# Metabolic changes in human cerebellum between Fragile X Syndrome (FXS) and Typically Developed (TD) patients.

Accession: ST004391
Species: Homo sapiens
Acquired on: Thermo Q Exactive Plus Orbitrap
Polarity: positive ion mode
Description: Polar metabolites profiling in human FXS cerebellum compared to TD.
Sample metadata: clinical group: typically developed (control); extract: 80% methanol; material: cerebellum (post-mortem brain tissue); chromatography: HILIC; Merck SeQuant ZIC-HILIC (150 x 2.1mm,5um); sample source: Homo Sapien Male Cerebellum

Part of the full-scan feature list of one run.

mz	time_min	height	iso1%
183.149	10.63	2.1e4	-
256.176	10.63	2.0e4	-
80.050	10.65	2.5e5	-
261.037	10.65	2.5e5	-
712.007	10.65	1.3e5	-
664.540	10.65	7.4e4	74
97.040	10.65	3.7e4	-
305.001	10.65	3.6e4	-
306.095	10.65	3.6e4	-
307.150	10.65	3.5e4	-
294.206	10.65	2.8e4	-
262.970	10.65	2.3e4	-
712.078	10.68	1.4e5	-
711.864	10.68	9.9e4	-
830.423	10.68	8.7e4	-
262.092	10.68	6.5e4	-
213.148	10.68	2.8e4	-
132.089	10.68	2.5e4	-
308.280	10.68	2.4e4	-
198.185	10.68	2.1e4	-
766.699	10.70	1.6e5	-
711.935	10.72	9.6e4	-
258.939	10.72	7.5e4	-
180.904	10.72	5.1e4	-
767.238	10.72	3.6e4	-
157.097	10.72	3.0e4	-
174.076	10.72	2.9e4	-
227.164	10.72	2.1e4	-
712.221	10.75	1.4e5	-
766.776	10.75	1.3e5	-
830.590	10.75	1.2e5	-
712.293	10.75	1.1e5	-
830.673	10.75	9.5e4	-
830.841	10.75	7.3e4	-
830.757	10.75	6.1e4	-
278.898	10.75	2.7e4	-
532.439	10.75	1.7e4	-
712.363	10.77	6.5e4	-
664.807	10.77	4.8e4	-
260.934	10.77	2.8e4	-
126.078	10.77	2.8e4	-
160.116	10.77	2.6e4	-
120.102	10.77	2.5e4	-
418.380	10.77	2.5e4	-
164.930	10.80	6.8e4	-
87.045	10.80	3.4e4	-
185.117	10.80	2.9e4	-
146.165	10.80	2.7e4	-
232.852	10.80	2.4e4	-
105.074	10.80	2.3e4	-
244.227	10.80	1.9e4	-
219.175	10.82	2.6e4	-
260.197	10.82	2.6e4	-
117.066	10.82	2.3e4	-
712.436	10.85	5.9e4	-
206.083	10.85	3.4e4	-
200.201	10.85	2.8e4	-
136.076	10.85	2.0e4	-
830.506	10.87	1.3e5	-
766.930	10.87	1.1e5	-
134.081	10.87	5.3e4	-
212.084	10.87	4.3e4	-
105.045	10.87	2.8e4	-
211.133	10.87	1.8e4	-
709.934	10.90	1.0e5	-
767.007	10.90	9.7e4	-
766.467	10.90	8.3e4	-
830.756	10.90	7.6e4	-
830.339	10.90	7.5e4	-
664.673	10.90	5.4e4	-
124.087	10.90	4.4e4	-
218.973	10.90	4.2e4	-
664.941	10.90	4.0e4	-
711.792	10.90	3.7e4	-
143.118	10.90	2.7e4	-
240.988	10.90	2.7e4	-
294.227	10.90	2.6e4	-
164.107	10.90	2.6e4	-
308.280	10.90	2.3e4	-
200.013	10.92	7.3e4	-
73.077	10.92	2.3e4	-
192.138	10.92	2.0e4	-
116.976	10.92	1.8e4	-
285.069	10.94	7.3e4	-
277.103	10.94	4.9e4	-
906.005	10.94	2.9e4	-
294.206	10.94	2.9e4	-
97.040	10.94	2.5e4	-
342.139	10.94	2.5e4	-
182.118	10.94	2.4e4	-
255.232	10.94	1.8e4	-
263.087	10.97	2.2e5	-
710.077	10.97	9.9e4	-
621.318	10.97	5.8e4	-
709.647	10.97	3.7e4	-
141.102	10.97	3.0e4	-
147.065	10.97	2.6e4	-
142.098	10.97	2.2e4	-
86.097	10.99	1.1e5	-
360.033	10.99	3.7e4	-
230.175	10.99	3.6e4	-
188.092	10.99	3.2e4	-
906.096	10.99	2.8e4	-
420.332	10.99	2.5e4	-
685.202	10.99	2.2e4	-
709.791	11.02	9.5e4	-
827.920	11.02	8.8e4	-
260.000	11.02	3.0e4	-
87.056	11.02	2.8e4	-
710.220	11.04	6.8e4	-
828.087	11.04	5.9e4	-
841.773	11.04	4.0e4	-
621.568	11.04	3.8e4	-
90.055	11.04	2.2e4	-
149.096	11.04	2.2e4	-
123.080	11.04	1.9e4	-
766.853	11.07	1.6e5	-
236.948	11.07	6.0e4	-
134.081	11.07	5.2e4	-
767.237	11.07	4.8e4	-
710.364	11.07	4.6e4	-
166.014	11.07	4.5e4	-
271.053	11.07	3.8e4	-
309.041	11.07	3.2e4	-
189.090	11.07	2.6e4	-
158.913	11.07	2.5e4	-
336.311	11.07	2.1e4	-
139.087	11.07	1.8e4	-
126.066	11.07	1.8e4	-
249.072	11.09	1.6e5	-
142.939	11.09	7.8e4	-
444.032	11.09	7.2e4	-
212.085	11.09	5.8e4	-
277.974	11.09	5.3e4	-
164.921	11.09	5.0e4	-
258.929	11.09	4.1e4	-
125.082	11.09	2.9e4	-
180.894	11.09	2.7e4	-
237.945	11.09	2.7e4	-
238.943	11.09	2.3e4	-
258.206	11.09	2.3e4	-
120.089	11.09	2.0e4	-
112.018	11.12	4.0e4	-
137.025	11.12	3.5e4	-
346.018	11.12	3.0e4	-
712.150	11.14	1.2e5	-
169.097	11.14	2.5e4	-
239.106	11.14	2.4e4	-
171.143	11.14	2.3e4	-
256.175	11.16	2.6e4	-
307.948	11.16	2.4e4	-
126.078	11.16	2.3e4	-
234.939	11.16	2.2e4	-
184.181	11.16	2.0e4	-
141.051	11.16	1.9e4	-
258.170	11.19	2.7e4	-
325.220	11.19	2.2e4	-
256.263	11.19	2.1e4	-
98.985	11.19	2.1e4	-
241.216	11.19	1.9e4	-
828.255	11.21	5.1e4	-
216.878	11.21	3.9e4	-
129.066	11.21	3.0e4	-
680.480	11.21	2.6e4	-
143.154	11.21	2.3e4	-
155.047	11.21	2.2e4	-
828.422	11.24	3.4e4	-
197.154	11.24	2.9e4	-
83.050	11.24	2.2e4	-
663.453	11.24	2.1e4	-
708.512	11.26	3.9e4	-
295.059	11.26	2.7e4	-
229.236	11.26	2.1e4	-
187.096	11.26	2.1e4	-
159.157	11.26	2.0e4	-
627.201	11.29	5.3e4	-
212.105	11.29	4.2e4	-
89.073	11.29	2.9e4	-
152.107	11.29	2.9e4	-
153.102	11.29	2.9e4	-
124.059	11.29	2.6e4	-
184.889	11.29	2.5e4	-
238.936	11.29	2.3e4	-
144.065	11.29	1.9e4	-
260.934	11.31	2.9e4	-
214.981	11.31	2.4e4	-
224.958	11.33	2.7e4	-
278.211	11.33	1.7e4	-
124.087	11.36	5.0e4	-
124.041	11.36	4.7e4	-
832.206	11.36	4.2e4	-
156.158	11.36	3.0e4	-
336.311	11.36	3.0e4	-
171.100	11.36	2.9e4	-
98.060	11.36	2.8e4	-
532.439	11.36	2.3e4	-
107.049	11.36	2.2e4	-
212.085	11.38	4.9e4	-
150.991	11.38	2.8e4	-
181.122	11.38	2.8e4	-
